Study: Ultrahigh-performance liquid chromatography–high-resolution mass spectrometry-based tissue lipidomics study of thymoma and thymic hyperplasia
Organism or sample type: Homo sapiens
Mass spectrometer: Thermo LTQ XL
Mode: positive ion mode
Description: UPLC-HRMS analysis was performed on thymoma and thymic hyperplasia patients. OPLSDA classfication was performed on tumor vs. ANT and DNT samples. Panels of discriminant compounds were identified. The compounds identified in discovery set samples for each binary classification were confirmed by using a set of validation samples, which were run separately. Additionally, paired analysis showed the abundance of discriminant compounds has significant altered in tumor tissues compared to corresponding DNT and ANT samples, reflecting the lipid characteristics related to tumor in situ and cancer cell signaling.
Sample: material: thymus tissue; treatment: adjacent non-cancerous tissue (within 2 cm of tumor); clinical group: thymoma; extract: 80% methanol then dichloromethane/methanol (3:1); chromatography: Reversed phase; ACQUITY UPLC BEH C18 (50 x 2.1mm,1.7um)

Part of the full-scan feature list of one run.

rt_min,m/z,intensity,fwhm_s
5.10,311.014,1.3e5,11
5.10,186.044,1.1e5,99
5.10,369.352,1.1e5,7
5.12,384.348,3.2e6,122
5.12,406.330,8.0e5,10
5.12,189.102,2.4e5,11
5.12,237.092,2.2e5,247
5.12,177.034,1.6e5,61
5.13,416.365,2.9e5,8
5.13,167.013,1.1e5,85
5.13,422.303,1.0e5,9
5.16,132.102,1.1e5,91
5.18,806.572,3.2e6,11
5.18,102.127,6.7e5,4
5.19,429.373,2.7e5,13
5.27,780.557,2.5e6,10
5.27,118.086,1.3e5,124
5.27,174.160,1.1e5,92
5.29,876.563,9.2e5,8
5.32,689.562,2.0e6,11
5.38,902.578,6.1e5,10
5.42,102.127,6.9e5,9
5.45,782.572,6.1e6,11
5.45,102.127,7.0e5,3
5.48,102.127,6.2e5,4
5.49,756.557,3.2e6,17
5.49,121.122,2.1e5,7
5.51,852.560,1.3e5,10
5.53,102.127,6.9e5,15
5.53,540.535,2.4e5,8
5.53,764.523,1.7e5,8
5.61,738.507,8.6e4,7
5.62,878.578,6.0e5,9
5.64,536.165,1.4e5,9
5.65,719.571,3.7e5,10
5.65,430.409,2.8e5,51
5.70,760.515,7.7e5,12
5.73,102.127,5.7e5,4
5.75,430.381,1.3e5,8
5.78,740.524,1.7e5,10
5.78,740.559,1.5e5,10
5.80,744.556,3.6e5,10
5.80,809.588,1.0e5,10
5.80,544.457,8.9e4,7
5.86,806.572,4.5e6,11
5.86,764.559,1.2e5,10
5.88,1024.679,1.9e5,9
5.88,876.560,1.4e5,22
5.90,102.127,5.6e5,4
5.93,832.586,3.3e5,11
5.94,429.406,1.1e6,52
5.94,102.127,5.7e5,24
5.98,102.127,5.7e5,7
6.01,510.488,1.2e5,6
6.07,703.543,1.1e5,7
6.09,766.574,1.9e5,14
6.12,703.578,3.0e7,13
6.12,725.556,3.3e5,10
6.12,740.558,2.1e5,11
6.13,706.540,2.0e6,12
6.13,121.122,2.0e5,16
6.18,703.606,1.5e5,10
6.19,862.625,1.9e5,8
6.23,536.504,4.4e5,8
6.23,748.528,1.5e5,20
6.24,764.524,4.6e5,9
6.24,121.122,2.1e5,5
6.30,732.556,4.3e6,15
6.30,729.593,9.9e5,11
6.30,722.513,2.9e5,8
6.33,782.572,1.8e7,12
6.33,804.550,9.3e4,11
6.38,782.605,9.6e4,13
6.41,808.587,3.7e6,14
6.41,102.127,4.0e5,6
6.42,121.122,2.2e5,12
6.45,102.127,4.1e5,8
6.45,406.329,1.6e5,24
6.49,429.405,4.9e5,23
6.49,790.574,1.7e5,7
6.56,724.529,1.8e5,11
6.58,836.543,4.4e5,13
6.59,834.599,1.2e5,15
6.62,698.513,1.6e5,11
6.64,758.572,6.2e7,13
6.64,780.550,2.7e5,15
6.64,837.546,1.8e5,14
6.65,759.595,2.4e5,10
6.67,758.537,3.6e5,12
6.68,758.649,1.0e5,13
6.74,784.586,1.1e7,14
6.76,740.525,1.4e6,10
6.76,121.122,2.4e5,15
6.83,705.592,4.1e6,14
6.86,766.538,5.2e5,9
6.88,632.525,2.3e5,9
6.89,904.595,4.3e6,13
6.91,102.127,3.4e5,5
6.91,100.623,1.2e5,11
6.92,809.589,6.5e5,22
6.92,100.512,2.5e5,13
6.95,690.544,1.1e5,10
7.00,102.127,3.4e5,7
7.01,748.531,1.3e6,10
7.07,766.576,3.5e6,12
7.07,717.591,6.7e5,12
7.07,720.555,5.3e5,12
7.07,762.528,1.9e5,15
7.12,716.525,1.9e6,11
7.13,786.592,1.1e6,15
7.13,774.543,1.9e5,11
7.13,758.608,8.5e4,7
7.16,812.545,1.4e6,13
7.16,838.559,1.9e5,12
7.18,792.590,5.7e5,12
7.18,121.122,2.3e5,19
7.19,102.127,3.7e5,15
7.21,742.541,1.1e6,12
7.21,880.590,1.2e5,13
7.22,102.127,3.5e5,7
7.22,746.571,3.3e5,12
7.24,810.602,7.1e5,16
7.29,796.584,1.9e5,11
7.30,610.185,1.7e6,11
7.32,429.405,6.5e5,28
7.32,385.351,5.5e5,79
7.32,406.329,1.7e5,15
7.33,102.127,4.2e5,4
7.35,338.342,1.1e5,54
7.36,102.127,4.2e5,6
7.36,766.539,1.8e5,25
7.44,121.122,2.3e5,18
7.47,742.577,1.4e7,14
7.49,794.607,9.7e5,12
7.50,788.546,4.0e6,15
7.50,742.609,8.5e4,12
7.58,768.592,3.3e6,18
7.58,121.122,2.4e5,6
7.64,724.530,7.3e6,13
7.64,742.546,2.3e5,16
7.65,772.587,1.2e6,13
7.68,834.604,2.3e6,12
7.68,810.603,1.3e6,14
7.75,750.546,2.8e6,15
7.78,680.482,3.4e6,12
7.78,663.455,4.4e5,9
7.78,121.122,2.3e5,13
7.78,582.509,1.5e5,10
7.79,708.514,1.2e6,12
7.81,1046.793,8.8e4,13
7.84,744.591,3.2e6,16
7.84,102.127,4.1e5,5
7.90,770.607,1.6e6,13
7.90,102.127,4.3e5,21
7.96,608.525,2.2e5,8
7.98,838.558,1.0e5,14
8.01,538.520,1.8e6,9
8.02,814.560,4.6e5,11
8.08,700.530,1.0e7,13
8.08,756.550,1.0e5,12
8.11,734.572,2.6e7,13
8.14,734.541,1.6e5,9
8.16,731.610,6.2e6,14
8.16,734.598,2.1e5,11
8.16,760.549,9.6e4,5
8.22,726.546,2.4e6,13
8.22,792.553,2.4e5,11
8.23,760.554,2.3e5,12
8.23,761.616,1.1e5,14
8.25,760.621,2.5e5,12
8.29,760.588,3.7e7,15
8.30,782.567,1.8e5,18
8.30,761.564,8.4e4,4
8.32,760.634,1.1e5,12
8.33,121.122,2.5e5,36
8.35,810.603,1.5e7,14
8.35,760.611,1.9e5,14
8.36,757.625,7.1e5,13
8.38,836.617,6.6e5,13
8.39,634.541,1.2e6,15
8.39,783.636,9.0e4,15
8.42,738.544,8.4e4,13
8.47,760.556,9.6e4,14
8.48,538.519,2.4e5,13
8.48,608.525,1.2e5,13
8.50,102.127,3.5e5,6
8.54,429.405,3.2e5,14
8.54,809.653,1.8e5,11
8.54,406.329,9.5e4,14
8.57,102.127,3.6e5,5
8.59,756.591,1.1e5,13
8.60,727.549,6.6e5,16
8.62,102.127,3.5e5,5
8.63,537.535,8.0e5,10
8.68,840.574,1.8e5,15
8.68,786.675,9.9e4,19
8.72,786.554,1.5e5,12
8.72,813.618,1.4e5,15
8.72,786.659,1.3e5,5
8.72,841.577,9.1e4,17
